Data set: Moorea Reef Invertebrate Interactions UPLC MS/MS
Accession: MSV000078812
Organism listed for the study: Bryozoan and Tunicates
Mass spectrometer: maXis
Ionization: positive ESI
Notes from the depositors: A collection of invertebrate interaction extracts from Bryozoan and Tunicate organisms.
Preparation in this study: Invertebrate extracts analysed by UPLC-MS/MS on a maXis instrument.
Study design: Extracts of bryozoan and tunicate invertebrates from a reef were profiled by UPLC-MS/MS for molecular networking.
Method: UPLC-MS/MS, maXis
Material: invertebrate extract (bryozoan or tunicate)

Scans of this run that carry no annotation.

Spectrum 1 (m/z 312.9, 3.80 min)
Strong (20 to 50%): 64.7; 92.6; 115.6; 118.0; 174.6; 187.0; 187.9; 193.0; 215.9; 224.9; 231.9; 249.0; 249.9; 260.9; 270.9
Very strong (over 50%): 276.9; 294.9; 295.9

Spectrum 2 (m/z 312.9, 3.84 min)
Strong (20 to 50%): 158.9; 233.9
Very strong (over 50%): 55.4; 98.0; 105.7; 134.5; 198.4; 214.9; 224.9; 257.0; 258.9; 261.9; 262.9; 270.9; 276.9; 278.9; 286.9; 294.9

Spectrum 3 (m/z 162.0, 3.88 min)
Medium (5 to 20%): 116.0; 132.5
Strong (20 to 50%): 45.1; 71.4; 107.5; 115.1; 116.9; 120.9; 125.0; 125.1; 127.1; 134.9; 139.9; 145.0; 148.5; 148.9; 149.1
Very strong (over 50%): 134.0

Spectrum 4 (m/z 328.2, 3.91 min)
Strong (20 to 50%): 74.6; 81.1; 82.8; 134.0; 141.0; 160.9; 165.0; 194.6; 224.9; 236.9; 236.9; 251.9; 267.9; 272.9; 290.9; 308.9; 328.2
Very strong (over 50%): 328.2

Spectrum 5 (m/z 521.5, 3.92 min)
Strong (20 to 50%): 288.0; 304.9; 324.3; 396.0; 402.1; 419.8; 433.5; 459.3; 473.0; 493.8
Very strong (over 50%): 348.5; 395.5; 404.8; 426.8; 448.8; 451.5; 497.1; 507.5

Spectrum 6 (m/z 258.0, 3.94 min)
Strong (20 to 50%): 65.2; 78.1; 121.1; 152.9; 174.5; 180.9; 190.0; 191.1; 200.9; 201.0; 218.9; 236.9; 252.9; 253.9; 255.0
Very strong (over 50%): 198.9; 212.9; 235.0

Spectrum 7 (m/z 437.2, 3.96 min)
Strong (20 to 50%): 134.0; 220.9; 281.2; 295.2; 296.2; 299.9; 322.1; 324.3; 328.9; 357.1; 360.9; 379.3; 382.9; 383.8; 386.9; 387.4; 406.4
Very strong (over 50%): 437.2

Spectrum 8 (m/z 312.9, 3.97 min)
Strong (20 to 50%): 113.9; 119.1; 127.0; 158.9; 165.9; 218.0; 228.9; 242.9; 242.9; 261.9; 274.9; 276.9; 286.9; 297.9; 299.9; 301.4
Very strong (over 50%): 258.9; 294.9

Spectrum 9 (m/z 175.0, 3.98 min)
Strong (20 to 50%): 76.5; 105.0; 107.0; 116.0; 116.9; 117.0; 121.0; 122.9; 133.1; 135.0; 139.9; 141.0; 157.0; 159.0
Very strong (over 50%): 139.0; 143.0; 157.0; 175.0

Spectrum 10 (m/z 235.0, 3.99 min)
Strong (20 to 50%): 56.3; 98.0; 121.0; 133.1; 168.9; 178.9; 179.1; 198.9; 208.9
Very strong (over 50%): 107.2; 139.0; 164.9; 167.0; 180.9; 210.5; 216.9; 233.0; 235.0

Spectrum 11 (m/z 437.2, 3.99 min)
Strong (20 to 50%): 121.0; 175.1; 239.9; 266.9; 270.0; 311.2; 314.9; 332.9; 342.9; 343.8; 360.9; 368.9; 369.1; 378.9; 396.9; 433.9
Very strong (over 50%): 379.2; 437.2

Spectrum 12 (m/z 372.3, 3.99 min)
Strong (20 to 50%): 131.0; 195.1; 212.9; 231.8; 268.9; 274.9; 275.9; 305.1; 316.1; 318.9; 332.2; 334.4; 338.9; 342.9; 349.0
Very strong (over 50%): 197.1; 359.9; 372.3

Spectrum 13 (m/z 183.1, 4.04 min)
Strong (20 to 50%): 107.0; 111.1; 116.0; 121.0; 123.0; 126.9; 134.5; 137.0; 143.0; 157.0; 173.0
Very strong (over 50%): 89.0; 98.0; 116.9; 125.0; 135.0; 143.0; 155.0

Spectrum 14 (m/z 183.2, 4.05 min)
Strong (20 to 50%): 82.7; 89.0; 105.0; 112.0; 113.0; 116.0; 116.9; 117.0; 121.0; 128.1; 133.0; 134.0; 134.9; 139.0; 164.0; 177.0
Very strong (over 50%): 98.0; 125.0

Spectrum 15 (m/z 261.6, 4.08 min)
Strong (20 to 50%): 114.0; 114.5; 144.0; 195.0; 201.0; 205.1; 212.9; 237.0; 255.0
Very strong (over 50%): 116.0; 125.5; 134.9; 143.0; 179.1; 200.2; 226.9; 244.9; 261.3

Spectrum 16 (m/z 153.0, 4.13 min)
Medium (5 to 20%): 69.2; 94.7; 104.1
Strong (20 to 50%): 115.1; 134.9; 136.8; 153.0
Very strong (over 50%): 116.9

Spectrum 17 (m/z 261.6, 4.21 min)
Strong (20 to 50%): 125.0; 134.9; 144.7; 166.0; 205.1; 214.9; 221.6; 224.9; 228.1; 238.0; 242.9
Very strong (over 50%): 162.0; 197.6; 200.9; 219.0; 230.6; 236.9; 244.9

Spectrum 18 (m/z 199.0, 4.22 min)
Strong (20 to 50%): 67.1; 102.9; 121.0; 123.0; 125.1; 129.0; 139.0; 141.0; 158.0; 167.5; 176.0; 178.0; 186.1; 195.0
Very strong (over 50%): 157.0; 159.0; 175.0; 177.0

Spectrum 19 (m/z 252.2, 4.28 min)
Medium (5 to 20%): 198.9; 217.9
Strong (20 to 50%): 46.6; 72.1; 134.0; 164.0; 190.1; 198.9; 200.9; 206.2; 212.9; 230.1; 230.9; 231.0; 234.3; 235.9
Very strong (over 50%): 216.9; 235.0

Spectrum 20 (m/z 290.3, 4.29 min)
Strong (20 to 50%): 102.1; 102.1; 116.9; 120.9; 122.1; 132.9; 153.0; 185.3; 194.6; 207.6; 212.9; 229.2; 243.9; 248.7; 269.9; 288.3
Very strong (over 50%): 196.6; 228.2

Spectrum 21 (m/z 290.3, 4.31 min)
Strong (20 to 50%): 88.1; 102.1; 114.0; 117.9; 140.9; 189.6; 194.9; 197.1; 202.2; 214.9; 222.7; 225.4; 230.9; 231.2; 246.9; 288.3; 290.4
Very strong (over 50%): 228.2

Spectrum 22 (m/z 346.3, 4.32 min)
Strong (20 to 50%): 105.9; 150.1; 190.6; 195.1; 217.9; 234.6; 253.1; 257.9; 280.6; 280.9; 281.4; 285.3; 292.9; 302.9; 309.0; 328.3; 346.3
Very strong (over 50%): 284.3

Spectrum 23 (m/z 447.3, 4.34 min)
Medium (5 to 20%): 111.9; 139.1; 210.1; 214.2; 242.9; 251.6; 268.2; 286.9; 300.3; 308.0; 312.9; 316.2; 319.3; 337.2; 344.9; 412.4; 427.3
Very strong (over 50%): 447.3

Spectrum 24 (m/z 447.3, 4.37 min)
Medium (5 to 20%): 282.9; 314.2; 328.1; 369.1; 390.4; 409.9
Strong (20 to 50%): 96.7; 130.9; 162.9; 210.1; 248.1; 272.2; 278.5; 337.3; 344.8; 351.0; 392.2
Very strong (over 50%): 447.3

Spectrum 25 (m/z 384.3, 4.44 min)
Strong (20 to 50%): 213.4; 214.9; 266.5; 289.6; 291.2; 296.2; 299.1
Very strong (over 50%): 121.1; 191.1; 209.9; 219.2; 279.0; 288.9; 310.9; 315.2; 331.2; 345.9; 384.3

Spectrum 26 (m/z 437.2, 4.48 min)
Strong (20 to 50%): 65.3; 109.1; 112.3; 124.1; 262.4; 275.7; 290.9; 295.1; 312.9; 313.2; 323.2; 329.4; 330.9; 331.6; 368.9; 433.9; 437.2
Very strong (over 50%): 437.2

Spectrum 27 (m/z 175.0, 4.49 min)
Strong (20 to 50%): 92.9; 112.1; 116.0; 121.0; 123.0; 133.1; 137.0; 141.0; 143.0; 151.0; 159.0; 166.0; 173.0
Very strong (over 50%): 117.0; 139.0; 140.0; 157.0; 175.0

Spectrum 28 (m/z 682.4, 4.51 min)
Medium (5 to 20%): 187.1; 268.2; 269.2; 412.5; 436.6; 437.0; 437.3; 439.2; 440.2; 441.1; 490.8; 504.3; 548.8; 554.8; 586.8; 679.4
Strong (20 to 50%): 438.2
Very strong (over 50%): 437.2

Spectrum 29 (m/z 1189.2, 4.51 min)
Medium (5 to 20%): 155.2; 248.1; 251.4; 266.2; 267.7; 268.3; 271.1; 271.4; 281.3; 432.6; 485.7; 615.6; 648.7; 1000.1; 1023.2; 1066.3
Strong (20 to 50%): 269.2
Very strong (over 50%): 268.2

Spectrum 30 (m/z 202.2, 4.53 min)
Strong (20 to 50%): 70.4; 118.1; 122.9; 125.0; 127.0; 129.1; 149.0; 151.0; 154.0; 159.0; 159.0; 161.0; 164.0; 170.0
Very strong (over 50%): 141.0; 157.0; 175.0; 177.0

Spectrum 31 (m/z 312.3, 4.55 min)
Very strong (over 50%): 111.3; 120.4; 173.0; 218.2; 222.9; 227.1; 258.9; 258.9; 261.9; 265.9; 269.4; 273.9; 276.9; 277.9; 281.1; 294.9; 300.4; 312.2

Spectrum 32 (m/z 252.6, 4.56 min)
Strong (20 to 50%): 65.4; 114.0; 129.5; 144.1; 145.0; 171.1; 181.5; 182.9; 188.1; 214.6; 214.9; 217.0; 217.9; 231.0; 235.9; 239.9; 252.9
Very strong (over 50%): 234.9

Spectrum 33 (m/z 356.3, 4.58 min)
Strong (20 to 50%): 114.4; 136.1; 138.5; 195.9; 200.2; 212.9; 225.9; 248.9; 249.1; 251.0; 257.1; 258.9; 261.6; 295.2; 313.2; 319.9; 331.2
Very strong (over 50%): 356.3

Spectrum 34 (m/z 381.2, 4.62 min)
Strong (20 to 50%): 64.2; 145.0; 155.9; 185.2; 197.2; 210.2; 218.6; 224.6; 228.3; 273.3; 276.1; 276.9; 291.6; 296.9; 316.3; 332.2; 332.2
Very strong (over 50%): 196.2

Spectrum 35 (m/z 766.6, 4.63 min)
Medium (5 to 20%): 54.3; 87.2; 184.1; 184.6; 185.1; 274.3; 356.3; 510.3; 578.6; 602.7; 614.8; 630.7; 672.7; 682.7; 686.2; 702.3; 734.4
Very strong (over 50%): 184.1

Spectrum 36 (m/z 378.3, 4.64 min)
Medium (5 to 20%): 95.1; 98.3; 133.1; 182.2; 217.1; 228.2; 272.3; 288.6; 317.3; 317.3; 337.9; 354.9; 378.4
Strong (20 to 50%): 132.1; 273.3; 378.3
Very strong (over 50%): 272.3; 316.3

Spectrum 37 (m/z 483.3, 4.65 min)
Strong (20 to 50%): 152.6; 169.6; 171.1; 179.0; 191.1; 203.1; 211.9; 215.2; 271.8; 276.2; 303.2; 374.6; 430.3
Very strong (over 50%): 255.2; 319.2; 337.3; 338.3; 412.3

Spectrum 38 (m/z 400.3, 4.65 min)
Medium (5 to 20%): 104.1; 135.1; 176.1; 185.1; 191.0; 200.7; 218.9; 243.6; 251.1; 255.4; 273.1; 293.8; 320.9; 330.4; 341.2; 363.3; 373.1
Very strong (over 50%): 400.3

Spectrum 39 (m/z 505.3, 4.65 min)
Medium (5 to 20%): 57.4; 209.0; 229.0; 231.3; 342.9; 345.9; 368.8; 369.0; 370.9; 374.9; 391.5; 408.6; 410.1; 474.8; 487.3; 487.8; 505.3
Very strong (over 50%): 505.3

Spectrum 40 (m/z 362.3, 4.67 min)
Medium (5 to 20%): 146.1; 154.5; 164.0; 249.9; 271.6; 280.9; 282.6; 289.6; 299.2; 302.3; 302.9; 303.0; 331.1
Strong (20 to 50%): 132.1; 256.3; 301.3; 362.3
Very strong (over 50%): 300.3

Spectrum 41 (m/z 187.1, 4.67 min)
Medium (5 to 20%): 134.9
Strong (20 to 50%): 118.9; 120.7; 120.9; 137.8; 139.0; 152.9; 153.4; 157.0; 176.0
Very strong (over 50%): 80.4; 116.9; 117.0; 126.0; 127.0; 135.0; 141.0; 175.0

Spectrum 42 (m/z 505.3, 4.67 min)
Medium (5 to 20%): 121.1; 192.1; 196.0; 220.9; 269.9; 297.9; 300.2; 322.4; 330.9; 336.6; 349.5; 428.8; 450.9; 454.2; 469.2; 486.3; 505.3
Very strong (over 50%): 505.3

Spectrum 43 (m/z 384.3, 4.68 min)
Strong (20 to 50%): 170.2; 184.1; 191.1; 227.0; 232.9; 257.1; 275.1; 280.6; 290.1; 291.8; 298.6; 301.3; 302.9; 304.9; 314.9; 327.2; 359.9
Very strong (over 50%): 384.3

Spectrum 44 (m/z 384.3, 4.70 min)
Strong (20 to 50%): 135.5; 136.9; 214.5; 214.9; 215.6; 247.1; 273.2; 279.9; 280.6; 283.8; 286.2; 295.2; 298.1; 298.9; 300.9; 315.2; 321.6
Very strong (over 50%): 384.3

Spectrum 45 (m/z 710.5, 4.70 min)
Medium (5 to 20%): 119.1; 184.1; 261.0; 328.6; 409.4; 413.3; 430.3; 433.2; 437.3; 437.9; 438.2; 487.0; 563.5; 571.8; 585.0; 594.1
Strong (20 to 50%): 439.2
Very strong (over 50%): 437.2

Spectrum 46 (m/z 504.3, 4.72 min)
Weak (up to 5%): 257.2; 400.4; 410.1; 430.3; 436.2; 445.6; 477.7; 479.8; 489.3; 498.3; 504.2; 504.3
Medium (5 to 20%): 307.1; 360.5; 486.3; 486.3; 487.3
Very strong (over 50%): 504.3

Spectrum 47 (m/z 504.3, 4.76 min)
Medium (5 to 20%): 198.1; 251.1; 314.9; 368.9; 378.9; 386.5; 418.6; 435.3; 455.5; 469.9; 493.8; 504.4
Strong (20 to 50%): 142.1; 364.0; 366.8; 424.1; 486.3
Very strong (over 50%): 504.3

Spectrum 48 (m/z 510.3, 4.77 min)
Medium (5 to 20%): 50.8; 99.0; 135.1; 260.6; 272.2; 341.0; 361.3; 370.9; 392.9; 490.2; 508.3
Strong (20 to 50%): 119.1; 123.1; 132.1; 224.2; 313.1; 360.8
Very strong (over 50%): 510.3

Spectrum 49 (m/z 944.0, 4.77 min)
Medium (5 to 20%): 120.4; 396.4; 596.8; 618.9; 763.2; 782.7; 820.7; 826.2; 854.2; 908.0; 928.1
Strong (20 to 50%): 212.5; 731.7; 782.8; 824.7; 833.0; 943.9
Very strong (over 50%): 944.0

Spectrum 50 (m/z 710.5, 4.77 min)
Medium (5 to 20%): 230.0; 239.1; 314.3; 317.3; 366.8; 414.2; 436.1; 437.4; 438.2; 440.2; 519.8; 538.8; 600.0; 610.7; 627.2; 633.9; 656.7
Very strong (over 50%): 437.2

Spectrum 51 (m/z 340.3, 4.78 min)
Strong (20 to 50%): 142.1; 170.1; 184.9; 224.9; 234.9; 237.1; 239.2; 244.9; 258.9; 261.9; 265.9; 281.6; 289.6; 293.1
Very strong (over 50%): 107.1; 115.2; 289.9; 340.3

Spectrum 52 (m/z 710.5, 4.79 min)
Medium (5 to 20%): 164.0; 207.1; 256.8; 270.7; 296.3; 381.3; 435.9; 436.8; 438.3; 438.5; 439.2; 471.0; 542.8; 567.3; 572.4; 600.7
Strong (20 to 50%): 438.2
Very strong (over 50%): 437.2

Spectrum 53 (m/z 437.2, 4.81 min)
Medium (5 to 20%): 89.6; 162.0; 191.1; 230.0; 279.2; 294.0; 295.1; 305.9; 308.9; 313.2; 313.2; 323.4; 328.2; 331.2; 332.9; 368.9; 378.9
Very strong (over 50%): 437.2

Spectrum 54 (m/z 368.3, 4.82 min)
Strong (20 to 50%): 65.5; 117.0; 131.1; 219.1; 247.5; 255.1; 256.9; 292.9; 292.9; 306.8; 362.8
Very strong (over 50%): 129.1; 137.1; 142.5; 237.1; 294.4; 319.9; 368.3

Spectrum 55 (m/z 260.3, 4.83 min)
Strong (20 to 50%): 47.4; 68.8; 79.6; 161.0; 183.0; 183.0; 184.0; 194.9; 198.9; 234.9; 236.9; 239.9; 242.2; 244.9; 255.0; 257.0
Very strong (over 50%): 243.2; 260.3

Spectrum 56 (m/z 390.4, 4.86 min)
Strong (20 to 50%): 102.1; 155.0; 159.1; 172.1; 185.0; 187.2; 219.1; 219.2; 284.9; 288.9; 292.9; 299.1; 319.9; 323.2; 328.3; 388.4
Very strong (over 50%): 284.3; 390.4

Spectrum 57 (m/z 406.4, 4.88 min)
Very strong (over 50%): 102.1; 120.3; 132.1; 146.1; 160.6; 176.9; 224.9; 229.4; 260.9; 264.9; 269.9; 274.3; 290.9; 291.9; 296.3; 300.3; 334.9; 344.3

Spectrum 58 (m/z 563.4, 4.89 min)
Medium (5 to 20%): 136.0; 264.5; 313.2; 319.0; 328.9; 341.2; 370.9; 388.9; 392.9; 411.0; 442.8; 450.8; 465.8; 482.8
Strong (20 to 50%): 95.0; 483.8; 544.5
Very strong (over 50%): 563.4

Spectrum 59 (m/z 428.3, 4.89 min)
Strong (20 to 50%): 64.1; 98.1; 119.1; 135.1; 171.1; 208.0; 219.1; 223.2; 259.2; 276.1; 304.3; 316.8; 317.3; 322.0; 344.1; 362.9
Very strong (over 50%): 196.1; 428.3

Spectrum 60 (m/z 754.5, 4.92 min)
Medium (5 to 20%): 164.0; 232.9; 283.2; 287.2; 287.5; 295.3; 396.9; 437.2; 662.2; 735.0; 747.4; 752.4
Strong (20 to 50%): 184.1; 438.2; 465.8; 506.8
Very strong (over 50%): 340.3; 341.3

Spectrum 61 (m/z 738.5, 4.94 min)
Strong (20 to 50%): 135.1; 360.3; 360.3; 373.3; 428.2; 437.4; 438.2; 452.3; 482.3; 548.8; 559.5; 570.8; 580.9; 597.2; 620.7
Very strong (over 50%): 101.9; 437.2; 606.8

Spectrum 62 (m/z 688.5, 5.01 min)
Medium (5 to 20%): 214.6
Strong (20 to 50%): 101.6; 129.4; 269.0; 275.3; 288.9; 297.3; 413.3; 437.2; 468.8; 504.3; 536.8; 549.0; 549.1; 566.8; 642.8; 673.0
Very strong (over 50%): 274.3

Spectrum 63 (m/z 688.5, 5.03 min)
Medium (5 to 20%): 218.9; 222.0; 361.2; 370.1; 381.3; 398.3; 404.8; 456.9; 538.1; 559.7; 576.3; 594.8; 611.7
Strong (20 to 50%): 154.5; 274.2; 275.3; 527.8
Very strong (over 50%): 274.3

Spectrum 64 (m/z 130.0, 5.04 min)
Strong (20 to 50%): 117.3
Very strong (over 50%): 116.9

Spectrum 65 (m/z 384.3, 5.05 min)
Medium (5 to 20%): 149.1; 172.6; 211.1; 220.1; 237.1; 244.9; 246.7; 268.9; 269.9; 272.9; 290.9; 300.3; 307.1; 307.2; 331.2; 336.9; 384.2
Very strong (over 50%): 384.3

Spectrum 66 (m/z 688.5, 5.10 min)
Medium (5 to 20%): 84.7; 128.7; 141.1; 265.3; 270.5; 275.3; 288.2; 296.3; 297.3; 340.3; 357.2; 368.3; 413.3; 452.1; 561.4; 571.3; 572.8
Very strong (over 50%): 274.3

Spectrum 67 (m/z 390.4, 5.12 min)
Medium (5 to 20%): 132.1; 133.7; 146.1; 149.0; 194.1; 211.0; 231.0; 235.2; 256.3; 261.8; 270.9; 304.9; 318.9; 333.9; 368.9
Strong (20 to 50%): 284.3; 390.4
Very strong (over 50%): 328.3

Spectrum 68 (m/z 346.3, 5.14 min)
Medium (5 to 20%): 47.0; 55.8; 89.1; 102.1; 126.1; 132.1; 146.1; 200.9; 208.9; 244.0; 253.0; 258.3; 266.3; 285.3; 296.9; 328.3
Strong (20 to 50%): 346.3
Very strong (over 50%): 284.3

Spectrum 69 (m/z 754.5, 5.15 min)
Weak (up to 5%): 55.8; 79.9; 110.3; 121.8; 124.3; 154.2; 234.6; 253.6; 256.5; 278.6; 306.3; 308.1; 438.2; 440.2
Medium (5 to 20%): 342.3
Strong (20 to 50%): 341.3; 437.2
Very strong (over 50%): 340.3

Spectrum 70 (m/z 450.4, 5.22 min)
Medium (5 to 20%): 133.1; 142.9; 192.9; 240.2; 269.9; 282.2; 294.2; 300.3; 301.3; 313.4; 352.9; 368.9; 388.3
Strong (20 to 50%): 176.1; 190.1; 345.3
Very strong (over 50%): 344.3; 450.4

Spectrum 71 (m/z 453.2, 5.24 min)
Strong (20 to 50%): 244.9; 260.6; 275.1; 299.9; 318.9; 330.9; 342.9; 346.9; 350.9; 386.9; 400.9; 415.4; 453.2
Very strong (over 50%): 224.9; 271.4; 300.3; 344.3; 450.4

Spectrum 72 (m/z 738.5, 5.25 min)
Weak (up to 5%): 202.4; 217.2; 290.9; 340.3; 413.3; 438.1; 440.1; 440.2; 440.6; 509.2; 516.9; 578.8
Medium (5 to 20%): 438.3; 439.2; 441.2; 584.8
Strong (20 to 50%): 438.2
Very strong (over 50%): 437.2

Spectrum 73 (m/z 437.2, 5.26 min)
Weak (up to 5%): 107.1; 189.0; 258.3; 259.1; 278.3; 289.0; 302.2; 304.1; 311.4; 325.1; 329.3; 333.9; 337.7; 360.9; 406.9
Medium (5 to 20%): 303.1; 324.3
Very strong (over 50%): 437.2

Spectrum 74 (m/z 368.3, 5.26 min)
Medium (5 to 20%): 60.8; 87.6; 123.1; 162.9; 183.9; 208.7; 210.9; 255.9; 265.1; 274.9; 296.3; 310.9; 311.2; 322.4; 353.3
Strong (20 to 50%): 107.1; 284.2
Very strong (over 50%): 368.3
